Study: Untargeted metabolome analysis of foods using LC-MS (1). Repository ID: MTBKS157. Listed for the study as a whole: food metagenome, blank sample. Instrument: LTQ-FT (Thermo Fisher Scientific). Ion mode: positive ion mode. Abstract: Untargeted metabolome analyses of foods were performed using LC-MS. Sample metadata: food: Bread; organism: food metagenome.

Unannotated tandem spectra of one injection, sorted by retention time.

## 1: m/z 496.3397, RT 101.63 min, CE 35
m=184.0051 i=100;
m=185.0410 i=14;
m=465.3614 i=2;
m=478.4196 i=75;
m=479.4173 i=76

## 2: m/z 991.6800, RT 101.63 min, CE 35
m=425.4367 i=3;
m=478.4025 i=37;
m=496.3931 i=100;
m=497.4258 i=4;
m=510.5009 i=3;
m=679.3349 i=18;
m=858.7161 i=2;
m=861.0884 i=2;
m=895.8333 i=2;
m=932.1952 i=7

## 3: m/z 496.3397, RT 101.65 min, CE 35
m=183.9670 i=100;
m=185.1270 i=8;
m=478.3998 i=96;
m=479.3981 i=44

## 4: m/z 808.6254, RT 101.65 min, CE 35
m=419.4480 i=6;
m=496.4008 i=100

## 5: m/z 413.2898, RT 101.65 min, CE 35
m=174.9897 i=11;
m=239.1746 i=3;
m=257.2739 i=5;
m=313.3119 i=100

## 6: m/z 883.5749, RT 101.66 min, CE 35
m=471.1682 i=83;
m=521.3131 i=97;
m=541.4669 i=93;
m=552.2926 i=84;
m=603.4829 i=92;
m=613.1688 i=76;
m=711.7320 i=84;
m=749.8965 i=90;
m=864.4766 i=81;
m=865.6697 i=100

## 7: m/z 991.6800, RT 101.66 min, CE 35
m=478.4552 i=31;
m=496.3400 i=100;
m=497.5222 i=2;
m=510.4179 i=6;
m=581.2848 i=1;
m=620.6285 i=1;
m=679.4090 i=15;
m=793.1566 i=2;
m=841.5959 i=1;
m=932.4338 i=1

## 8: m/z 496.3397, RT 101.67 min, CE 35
m=184.0112 i=100;
m=185.0610 i=12;
m=258.1065 i=1;
m=478.4218 i=78;
m=479.4088 i=64

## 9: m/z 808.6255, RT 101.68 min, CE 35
m=419.3198 i=5;
m=478.5259 i=1;
m=496.4146 i=100

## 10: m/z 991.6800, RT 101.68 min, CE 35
m=419.3931 i=2;
m=478.4835 i=38;
m=496.3255 i=100;
m=510.2924 i=6;
m=651.5588 i=1;
m=679.3771 i=20;
m=757.5775 i=2;
m=932.3529 i=1

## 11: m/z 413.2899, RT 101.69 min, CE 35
m=157.0731 i=1;
m=175.0060 i=12;
m=239.0712 i=3;
m=257.2767 i=4;
m=313.3176 i=100;
m=395.3812 i=1

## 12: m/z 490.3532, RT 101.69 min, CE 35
m=315.2340 i=42;
m=333.1608 i=16;
m=458.5419 i=23;
m=459.1870 i=100

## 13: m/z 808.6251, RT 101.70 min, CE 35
m=419.4209 i=6;
m=437.3887 i=1;
m=496.5071 i=100

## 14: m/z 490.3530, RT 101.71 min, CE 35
m=242.0386 i=1;
m=269.2766 i=2;
m=315.2406 i=35;
m=333.2584 i=17;
m=458.9603 i=100

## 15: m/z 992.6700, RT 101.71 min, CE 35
m=478.4334 i=36;
m=479.4881 i=6;
m=496.3055 i=100;
m=497.3642 i=28;
m=510.2664 i=8;
m=511.3651 i=2;
m=620.3269 i=2;
m=679.3402 i=18;
m=680.4760 i=6;
m=713.4103 i=1

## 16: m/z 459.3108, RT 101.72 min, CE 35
m=223.2807 i=5;
m=255.7635 i=12;
m=294.1053 i=5;
m=309.2410 i=6;
m=315.3143 i=100;
m=321.1129 i=7;
m=333.1686 i=41;
m=440.7142 i=14;
m=441.5088 i=11;
m=442.2605 i=6

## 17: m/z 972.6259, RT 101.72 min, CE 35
m=437.5223 i=40;
m=477.4055 i=100;
m=501.1270 i=29;
m=623.7681 i=33;
m=658.2161 i=54;
m=693.3499 i=37;
m=807.6080 i=43;
m=845.6977 i=39;
m=928.7569 i=53;
m=954.7239 i=64

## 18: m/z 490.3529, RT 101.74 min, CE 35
m=315.2518 i=38;
m=333.1636 i=14;
m=458.9660 i=100

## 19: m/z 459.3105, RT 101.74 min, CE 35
m=315.2790 i=100;
m=321.1067 i=1;
m=327.9037 i=2;
m=333.1878 i=39;
m=413.3583 i=3;
m=423.3028 i=4;
m=425.4319 i=2;
m=427.7539 i=2;
m=441.4398 i=6;
m=442.4926 i=2

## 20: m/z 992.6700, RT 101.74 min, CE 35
m=478.3931 i=35;
m=479.4111 i=9;
m=496.3137 i=100;
m=497.3470 i=25;
m=510.3210 i=9;
m=511.3691 i=2;
m=679.2634 i=16;
m=680.2480 i=5;
m=932.4407 i=3;
m=974.7482 i=2

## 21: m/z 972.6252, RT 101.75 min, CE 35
m=343.8792 i=33;
m=478.5671 i=28;
m=693.3862 i=100;
m=715.8640 i=31;
m=716.5204 i=53;
m=809.5964 i=83;
m=811.5108 i=30;
m=832.5358 i=26;
m=926.5893 i=37;
m=954.6144 i=29

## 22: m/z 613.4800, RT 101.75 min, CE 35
m=501.4693 i=6;
m=503.4741 i=16;
m=515.5164 i=6;
m=521.4868 i=55;
m=529.4139 i=7;
m=539.5066 i=29;
m=543.5735 i=6;
m=557.4959 i=5;
m=577.5583 i=9;
m=595.5165 i=100

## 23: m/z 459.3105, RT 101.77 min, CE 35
m=315.2051 i=100;
m=331.3223 i=5;
m=333.1040 i=41;
m=343.3189 i=3;
m=371.4446 i=4;
m=410.0638 i=2;
m=427.0787 i=5;
m=440.4441 i=6;
m=441.2022 i=10;
m=442.5394 i=2

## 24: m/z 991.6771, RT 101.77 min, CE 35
m=478.3325 i=21;
m=479.0856 i=3;
m=496.2008 i=100;
m=497.3833 i=38;
m=510.2849 i=8;
m=511.4073 i=5;
m=550.6075 i=3;
m=713.5048 i=6;
m=734.9600 i=5;
m=832.5575 i=4

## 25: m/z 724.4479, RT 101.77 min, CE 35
m=383.2006 i=2;
m=387.2716 i=2;
m=589.4780 i=2;
m=657.1607 i=2;
m=670.8971 i=2;
m=671.5195 i=28;
m=675.2162 i=1;
m=689.2302 i=100;
m=705.5015 i=5;
m=706.5388 i=3

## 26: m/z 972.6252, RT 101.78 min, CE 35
m=490.0165 i=41;
m=501.7321 i=45;
m=603.4479 i=81;
m=683.4250 i=70;
m=693.2936 i=45;
m=718.6771 i=90;
m=809.5114 i=50;
m=813.4760 i=56;
m=954.7803 i=100;
m=956.2355 i=44

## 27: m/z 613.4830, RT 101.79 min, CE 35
m=433.4943 i=5;
m=503.5820 i=17;
m=515.4062 i=4;
m=521.5518 i=47;
m=529.6033 i=5;
m=539.5686 i=20;
m=557.4033 i=9;
m=577.5683 i=10;
m=595.4404 i=100;
m=596.4756 i=7

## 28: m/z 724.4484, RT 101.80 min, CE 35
m=481.5342 i=1;
m=521.5909 i=2;
m=589.4308 i=1;
m=671.4301 i=26;
m=689.2965 i=100;
m=705.2122 i=1;
m=706.2304 i=3

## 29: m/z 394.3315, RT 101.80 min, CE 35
m=131.9440 i=23;
m=163.0783 i=1;
m=240.1449 i=1;
m=245.3070 i=12;
m=263.2491 i=12;
m=270.2554 i=2;
m=348.3655 i=100;
m=363.0822 i=1;
m=375.6963 i=2;
m=376.3384 i=31

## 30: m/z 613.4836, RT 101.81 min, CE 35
m=383.4245 i=5;
m=503.5290 i=18;
m=515.6032 i=6;
m=521.4601 i=47;
m=539.4983 i=24;
m=557.4710 i=8;
m=559.5845 i=7;
m=567.4789 i=5;
m=577.7559 i=7;
m=595.4084 i=100

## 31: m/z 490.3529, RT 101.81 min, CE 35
m=316.3602 i=27;
m=333.2309 i=5;
m=334.2267 i=14;
m=399.4784 i=1;
m=459.2186 i=18;
m=460.0612 i=100;
m=473.5024 i=11

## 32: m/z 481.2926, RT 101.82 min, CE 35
m=355.2799 i=100;
m=356.3781 i=5;
m=421.3857 i=1;
m=449.4813 i=1

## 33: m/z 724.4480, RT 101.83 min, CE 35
m=671.3835 i=41;
m=689.2396 i=100;
m=705.7058 i=3;
m=706.6113 i=1

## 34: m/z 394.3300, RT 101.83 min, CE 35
m=131.9707 i=23;
m=175.1745 i=2;
m=203.0407 i=1;
m=245.2412 i=7;
m=263.1938 i=14;
m=264.2686 i=1;
m=348.3125 i=100;
m=366.4359 i=1;
m=376.2046 i=49;
m=377.1456 i=5

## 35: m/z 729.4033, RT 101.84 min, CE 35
m=289.1773 i=15;
m=389.1716 i=100;
m=390.2548 i=13;
m=392.3748 i=12;
m=463.3124 i=15;
m=611.4293 i=17;
m=629.4943 i=88;
m=630.6386 i=13;
m=711.5095 i=59;
m=712.4511 i=11

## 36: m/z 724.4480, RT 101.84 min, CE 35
m=542.7426 i=1;
m=666.5739 i=8;
m=671.3842 i=28;
m=672.4736 i=12;
m=689.2601 i=100;
m=690.2786 i=34;
m=706.6678 i=2;
m=707.4454 i=1

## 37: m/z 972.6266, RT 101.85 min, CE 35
m=358.9963 i=38;
m=395.1199 i=32;
m=410.2762 i=38;
m=573.5915 i=86;
m=659.6866 i=71;
m=693.9131 i=100;
m=717.6308 i=66;
m=745.0302 i=42;
m=811.7964 i=42;
m=955.7207 i=49

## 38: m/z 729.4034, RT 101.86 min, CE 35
m=289.0529 i=19;
m=389.1376 i=100;
m=390.2566 i=9;
m=392.3260 i=7;
m=445.2748 i=13;
m=611.3698 i=11;
m=629.4786 i=100;
m=630.4721 i=19;
m=711.4429 i=67;
m=712.5425 i=11

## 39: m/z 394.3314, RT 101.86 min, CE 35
m=132.0604 i=15;
m=245.2494 i=7;
m=263.2395 i=10;
m=296.2123 i=1;
m=298.3331 i=1;
m=310.2932 i=4;
m=348.3352 i=100;
m=363.2131 i=1;
m=376.1712 i=52;
m=377.0341 i=3

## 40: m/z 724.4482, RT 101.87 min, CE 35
m=387.2194 i=1;
m=521.3224 i=1;
m=666.4998 i=8;
m=671.4238 i=28;
m=672.4595 i=8;
m=675.4474 i=1;
m=689.2725 i=100;
m=690.2913 i=18;
m=706.4519 i=1;
m=707.2853 i=3

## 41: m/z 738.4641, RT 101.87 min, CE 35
m=231.1186 i=3;
m=341.3852 i=6;
m=387.2714 i=13;
m=405.2106 i=3;
m=571.4225 i=8;
m=589.3708 i=3;
m=615.1972 i=3;
m=671.4727 i=100;
m=689.3068 i=88;
m=720.4128 i=4

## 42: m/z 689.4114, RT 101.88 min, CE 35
m=331.1669 i=8;
m=341.3628 i=5;
m=387.1825 i=8;
m=405.3122 i=6;
m=497.4324 i=6;
m=567.2993 i=11;
m=568.3349 i=5;
m=571.2817 i=7;
m=670.9644 i=23;
m=671.6070 i=100

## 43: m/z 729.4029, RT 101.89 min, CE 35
m=289.1121 i=30;
m=389.2301 i=100;
m=390.2215 i=23;
m=463.0963 i=22;
m=611.4943 i=13;
m=625.5236 i=7;
m=629.5402 i=96;
m=630.6789 i=15;
m=711.4599 i=76;
m=712.4473 i=13

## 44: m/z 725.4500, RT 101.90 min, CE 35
m=666.6412 i=5;
m=671.3909 i=27;
m=672.0324 i=1;
m=672.6431 i=8;
m=675.3303 i=1;
m=689.2669 i=100;
m=690.4337 i=17;
m=706.6366 i=1;
m=707.4799 i=1

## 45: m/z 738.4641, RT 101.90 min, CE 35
m=341.3796 i=7;
m=387.2679 i=10;
m=405.1645 i=8;
m=441.3476 i=6;
m=571.4349 i=13;
m=589.3340 i=3;
m=671.4398 i=100;
m=689.2527 i=74;
m=689.8801 i=3;
m=720.5190 i=3

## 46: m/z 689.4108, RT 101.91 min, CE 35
m=331.3346 i=6;
m=387.2556 i=4;
m=405.3242 i=5;
m=423.2357 i=3;
m=497.4543 i=5;
m=567.3023 i=5;
m=568.1922 i=3;
m=571.3427 i=4;
m=671.3114 i=100;
m=672.3983 i=5

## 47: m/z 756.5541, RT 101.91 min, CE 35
m=396.4186 i=34;
m=408.3642 i=35;
m=419.3329 i=56;
m=478.7705 i=32;
m=494.4673 i=41;
m=500.0688 i=100;
m=639.5755 i=34;
m=653.3076 i=39;
m=713.6833 i=41;
m=720.6982 i=30

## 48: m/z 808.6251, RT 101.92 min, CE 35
m=419.4258 i=5;
m=420.4728 i=1;
m=478.5824 i=1;
m=496.4356 i=100;
m=497.3994 i=29

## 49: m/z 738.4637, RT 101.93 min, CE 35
m=305.1372 i=1;
m=341.4158 i=6;
m=387.2633 i=10;
m=405.1329 i=4;
m=437.3945 i=1;
m=441.3752 i=7;
m=571.4286 i=11;
m=671.4984 i=100;
m=689.4179 i=90;
m=720.3151 i=5

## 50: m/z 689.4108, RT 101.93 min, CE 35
m=331.1497 i=10;
m=387.3174 i=14;
m=405.1784 i=4;
m=441.3962 i=8;
m=497.1827 i=4;
m=567.1456 i=11;
m=568.0585 i=4;
m=571.4324 i=11;
m=671.4042 i=100;
m=672.4436 i=5

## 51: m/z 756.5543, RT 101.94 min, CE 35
m=315.1194 i=18;
m=398.0554 i=13;
m=581.0549 i=10;
m=637.8326 i=11;
m=638.4595 i=100;
m=639.2582 i=30;
m=655.7325 i=7;
m=656.6262 i=8;
m=707.2726 i=7;
m=738.0535 i=15

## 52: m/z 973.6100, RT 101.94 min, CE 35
m=497.3672 i=22;
m=539.4426 i=35;
m=684.9772 i=27;
m=693.3311 i=100;
m=716.6280 i=48;
m=723.3407 i=32;
m=811.7231 i=43;
m=845.3321 i=22;
m=857.5843 i=29;
m=924.0085 i=41

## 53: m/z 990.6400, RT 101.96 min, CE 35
m=419.6855 i=100;
m=496.4727 i=65;
m=637.6334 i=19;
m=660.4915 i=19;
m=682.3282 i=49;
m=865.3490 i=28;
m=870.9620 i=63;
m=908.5808 i=16;
m=941.7550 i=23;
m=971.9606 i=43

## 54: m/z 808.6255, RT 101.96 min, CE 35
m=419.4411 i=5;
m=420.4256 i=2;
m=496.4272 i=100;
m=497.4529 i=32

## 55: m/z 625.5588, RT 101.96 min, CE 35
m=311.2250 i=21;
m=351.2514 i=24;
m=369.2935 i=39;
m=373.3447 i=26;
m=551.5079 i=100;
m=569.1348 i=55;
m=569.7464 i=14;
m=590.5197 i=19;
m=607.3945 i=24;
m=608.4297 i=8

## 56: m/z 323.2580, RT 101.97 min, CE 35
m=135.0358 i=2;
m=152.9980 i=2;
m=199.0840 i=20;
m=239.2334 i=4;
m=241.1776 i=2;
m=253.2247 i=2;
m=259.2776 i=1;
m=277.1675 i=100;
m=305.2384 i=8

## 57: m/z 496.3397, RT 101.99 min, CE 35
m=184.0002 i=87;
m=478.3833 i=100

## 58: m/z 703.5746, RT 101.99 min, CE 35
m=391.2210 i=28;
m=392.3592 i=12;
m=408.2742 i=12;
m=563.5427 i=13;
m=577.7227 i=11;
m=615.5954 i=14;
m=629.6118 i=20;
m=668.9766 i=14;
m=685.5734 i=100;
m=686.5779 i=55

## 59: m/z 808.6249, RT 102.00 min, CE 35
m=419.4914 i=6;
m=420.3618 i=1;
m=478.4315 i=1;
m=496.4124 i=100;
m=497.4972 i=40

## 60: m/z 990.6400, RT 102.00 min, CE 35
m=384.8900 i=9;
m=419.2931 i=34;
m=496.4750 i=100;
m=547.8677 i=11;
m=615.6428 i=10;
m=713.7807 i=11;
m=786.3182 i=15;
m=889.9977 i=12;
m=971.9830 i=15;
m=972.7842 i=11

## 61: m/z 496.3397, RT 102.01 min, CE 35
m=184.0120 i=94;
m=478.4051 i=100;
m=479.2763 i=1

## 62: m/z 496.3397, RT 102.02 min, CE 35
m=184.0024 i=98;
m=185.0681 i=5;
m=478.4382 i=100;
m=479.4650 i=40

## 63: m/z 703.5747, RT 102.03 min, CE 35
m=391.4805 i=12;
m=408.8925 i=11;
m=563.5132 i=9;
m=615.4186 i=18;
m=616.3807 i=10;
m=629.6441 i=16;
m=630.7648 i=10;
m=644.5314 i=7;
m=685.5595 i=100;
m=686.6379 i=48

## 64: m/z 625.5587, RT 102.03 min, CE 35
m=311.2490 i=15;
m=327.3608 i=5;
m=351.0320 i=9;
m=369.2750 i=40;
m=429.9071 i=5;
m=490.4018 i=4;
m=551.6133 i=100;
m=569.2370 i=52;
m=576.5500 i=4;
m=607.7260 i=14

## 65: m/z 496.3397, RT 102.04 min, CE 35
m=184.0920 i=90;
m=478.4473 i=100

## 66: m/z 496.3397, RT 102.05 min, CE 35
m=183.9923 i=100;
m=185.1276 i=14;
m=478.4218 i=66;
m=479.4239 i=77

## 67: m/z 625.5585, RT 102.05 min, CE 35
m=309.2400 i=4;
m=311.2349 i=7;
m=351.2462 i=14;
m=369.2729 i=36;
m=373.3781 i=19;
m=551.5253 i=100;
m=569.0601 i=41;
m=575.4482 i=4;
m=590.2224 i=6;
m=607.8877 i=4

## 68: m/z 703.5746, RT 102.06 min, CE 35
m=391.3579 i=24;
m=409.3481 i=12;
m=535.5119 i=9;
m=563.4894 i=13;
m=573.8382 i=12;
m=615.5274 i=13;
m=629.4811 i=28;
m=630.7455 i=14;
m=685.5538 i=100;
m=686.6097 i=42

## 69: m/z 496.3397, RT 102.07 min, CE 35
m=184.0040 i=100;
m=185.0865 i=13;
m=465.3267 i=1;
m=478.4135 i=64;
m=479.4171 i=85

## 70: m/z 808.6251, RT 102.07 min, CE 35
m=419.3799 i=6;
m=496.4406 i=100

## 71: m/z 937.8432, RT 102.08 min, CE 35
m=373.2311 i=4;
m=429.3348 i=3;
m=625.5550 i=100;
m=642.1625 i=3;
m=643.0722 i=14;
m=665.9698 i=6;
m=863.8838 i=9;
m=877.9462 i=2;
m=884.2018 i=1;
m=901.8039 i=2

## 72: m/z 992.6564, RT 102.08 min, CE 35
m=478.5281 i=34;
m=479.5248 i=7;
m=496.2612 i=100;
m=497.3750 i=29;
m=510.3565 i=8;
m=679.2994 i=17;
m=680.4390 i=9;
m=683.4088 i=12;
m=713.4952 i=14;
m=831.7063 i=4

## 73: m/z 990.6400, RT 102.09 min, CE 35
m=419.3462 i=12;
m=496.4403 i=100;
m=498.3622 i=8;
m=660.5159 i=11;
m=681.8689 i=8;
m=828.8535 i=9;
m=921.0453 i=11;
m=941.5815 i=10;
m=958.5349 i=11;
m=971.9390 i=13

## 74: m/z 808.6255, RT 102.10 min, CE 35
m=419.4457 i=6;
m=437.3728 i=1;
m=496.4117 i=100

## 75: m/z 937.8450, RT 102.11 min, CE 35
m=373.2401 i=5;
m=429.4549 i=3;
m=625.5851 i=100;
m=642.3623 i=5;
m=643.0147 i=13;
m=665.9361 i=4;
m=863.8433 i=11

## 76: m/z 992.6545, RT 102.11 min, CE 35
m=478.3231 i=32;
m=479.5033 i=8;
m=496.2812 i=100;
m=497.4540 i=38;
m=510.5654 i=10;
m=679.3286 i=35;
m=680.4847 i=3;
m=683.5972 i=23;
m=713.5165 i=14;
m=831.5618 i=3

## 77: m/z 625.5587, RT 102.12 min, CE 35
m=311.1611 i=10;
m=351.3564 i=11;
m=352.3608 i=10;
m=369.1871 i=43;
m=370.3700 i=15;
m=551.5619 i=100;
m=552.5013 i=61;
m=569.1269 i=49;
m=570.0815 i=21;
m=591.1860 i=9

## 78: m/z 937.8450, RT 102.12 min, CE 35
m=373.3121 i=6;
m=374.1829 i=4;
m=430.9211 i=4;
m=570.1697 i=3;
m=625.4454 i=51;
m=626.4786 i=100;
m=642.7446 i=8;
m=644.1037 i=15;
m=666.9453 i=8;
m=864.9033 i=11

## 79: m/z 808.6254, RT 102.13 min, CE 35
m=419.4125 i=6;
m=478.4995 i=1;
m=496.4503 i=100

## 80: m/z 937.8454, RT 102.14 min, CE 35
m=373.2414 i=6;
m=390.8607 i=1;
m=429.3015 i=4;
m=625.4782 i=100;
m=642.2592 i=5;
m=643.0546 i=15;
m=665.8148 i=4;
m=775.2199 i=1;
m=863.8903 i=8;
m=919.8754 i=1

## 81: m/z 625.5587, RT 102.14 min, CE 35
m=351.2023 i=31;
m=369.2993 i=44;
m=370.2855 i=11;
m=373.3066 i=11;
m=551.5281 i=100;
m=552.6578 i=45;
m=568.7632 i=28;
m=569.4256 i=29;
m=570.3324 i=9;
m=591.4569 i=15

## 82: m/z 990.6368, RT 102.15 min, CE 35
m=478.4224 i=33;
m=479.4933 i=5;
m=496.2816 i=100;
m=497.3178 i=24;
m=510.3934 i=6;
m=679.2566 i=8;
m=683.5929 i=15;
m=713.5396 i=14;
m=932.8728 i=3;
m=974.5151 i=3

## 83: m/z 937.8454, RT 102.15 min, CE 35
m=373.2446 i=6;
m=374.3332 i=4;
m=625.4875 i=90;
m=626.4423 i=100;
m=642.5729 i=11;
m=643.1821 i=16;
m=643.9726 i=22;
m=666.9382 i=7;
m=864.1008 i=5;
m=864.9084 i=10

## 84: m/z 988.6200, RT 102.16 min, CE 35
m=533.8988 i=52;
m=659.4332 i=53;
m=731.5608 i=53;
m=826.6531 i=100;
m=827.5243 i=82;
m=877.6328 i=57;
m=952.4348 i=63;
m=960.3745 i=51;
m=969.4100 i=68;
m=970.4473 i=61

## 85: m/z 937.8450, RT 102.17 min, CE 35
m=373.2418 i=10;
m=429.3892 i=2;
m=625.4882 i=72;
m=626.5577 i=100;
m=642.7974 i=15;
m=643.9514 i=19;
m=666.1541 i=6;
m=776.4263 i=2;
m=864.3286 i=4;
m=864.9936 i=10

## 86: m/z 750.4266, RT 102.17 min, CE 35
m=445.3730 i=23;
m=498.5087 i=24;
m=593.6749 i=28;
m=616.5834 i=26;
m=620.5543 i=19;
m=703.6791 i=21;
m=713.2167 i=26;
m=714.9520 i=100;
m=732.2315 i=18;
m=732.9826 i=35

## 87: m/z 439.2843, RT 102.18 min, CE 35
m=205.0474 i=5;
m=223.0154 i=10;
m=261.2080 i=11;
m=283.0617 i=13;
m=285.2175 i=16;
m=301.0296 i=5;
m=339.2763 i=8;
m=363.2699 i=19;
m=403.3835 i=9;
m=421.2384 i=100

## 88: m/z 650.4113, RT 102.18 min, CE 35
m=441.4451 i=1;
m=515.4210 i=2;
m=597.5611 i=4;
m=615.3723 i=100;
m=632.6332 i=3;
m=633.3660 i=2

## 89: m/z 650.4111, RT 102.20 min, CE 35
m=441.4750 i=2;
m=515.3041 i=2;
m=597.4161 i=5;
m=615.3139 i=100;
m=631.6196 i=2;
m=632.5256 i=3;
m=633.1673 i=2

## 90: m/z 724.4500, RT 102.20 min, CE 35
m=607.4749 i=3;
m=608.5552 i=3;
m=616.3995 i=3;
m=671.3447 i=9;
m=675.1068 i=2;
m=687.4885 i=4;
m=688.8631 i=18;
m=689.4641 i=100;
m=705.3682 i=15;
m=706.4840 i=10

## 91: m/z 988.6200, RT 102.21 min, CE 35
m=369.6533 i=100;
m=461.7017 i=32;
m=748.6069 i=30;
m=755.7928 i=26;
m=813.9182 i=63;
m=826.7704 i=55;
m=921.2399 i=28;
m=925.8156 i=59;
m=969.4119 i=56;
m=970.4384 i=27

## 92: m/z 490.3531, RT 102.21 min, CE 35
m=212.8230 i=1;
m=315.2917 i=37;
m=333.2725 i=51;
m=441.2097 i=1;
m=449.1131 i=1;
m=458.9686 i=100;
m=472.8260 i=1

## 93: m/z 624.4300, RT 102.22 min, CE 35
m=268.2209 i=6;
m=312.0402 i=5;
m=315.2593 i=5;
m=367.1822 i=3;
m=527.4870 i=4;
m=567.6602 i=4;
m=588.7244 i=14;
m=589.3440 i=100;
m=605.5407 i=29;
m=606.5293 i=29

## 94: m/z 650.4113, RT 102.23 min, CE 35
m=441.4248 i=2;
m=515.3277 i=3;
m=597.4611 i=7;
m=615.3536 i=100;
m=631.5603 i=1;
m=632.5071 i=2;
m=633.1485 i=2

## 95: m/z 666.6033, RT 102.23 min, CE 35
m=332.3671 i=25;
m=351.3014 i=16;
m=383.2733 i=33;
m=504.3932 i=17;
m=581.5082 i=18;
m=599.5092 i=33;
m=617.3259 i=100;
m=648.1081 i=36;
m=648.8192 i=51;
m=649.7868 i=28

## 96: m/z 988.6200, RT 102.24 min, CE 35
m=557.3973 i=33;
m=683.6317 i=14;
m=711.9794 i=15;
m=734.6334 i=16;
m=832.6780 i=19;
m=857.6217 i=46;
m=874.7645 i=17;
m=927.9487 i=15;
m=969.6802 i=100;
m=970.9393 i=58

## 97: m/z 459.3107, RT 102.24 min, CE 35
m=287.0064 i=10;
m=315.1811 i=68;
m=333.1070 i=100;
m=356.2569 i=12;
m=385.3799 i=12;
m=409.2115 i=13;
m=426.8127 i=16;
m=427.5238 i=41;
m=440.2657 i=28;
m=441.4209 i=76

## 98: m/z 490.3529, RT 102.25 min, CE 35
m=315.2585 i=27;
m=333.2094 i=71;
m=458.9487 i=100;
m=472.3088 i=2

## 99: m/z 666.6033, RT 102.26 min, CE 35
m=295.2609 i=16;
m=443.3635 i=14;
m=498.3842 i=15;
m=501.0478 i=15;
m=599.5429 i=35;
m=603.4323 i=14;
m=616.7153 i=42;
m=617.4617 i=100;
m=647.8235 i=20;
m=648.4426 i=69

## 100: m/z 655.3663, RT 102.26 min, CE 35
m=215.1196 i=8;
m=315.1782 i=39;
m=383.4279 i=3;
m=389.3367 i=3;
m=401.1082 i=3;
m=463.4431 i=19;
m=537.3752 i=100;
m=555.5040 i=29;
m=636.5997 i=8;
m=637.4579 i=13
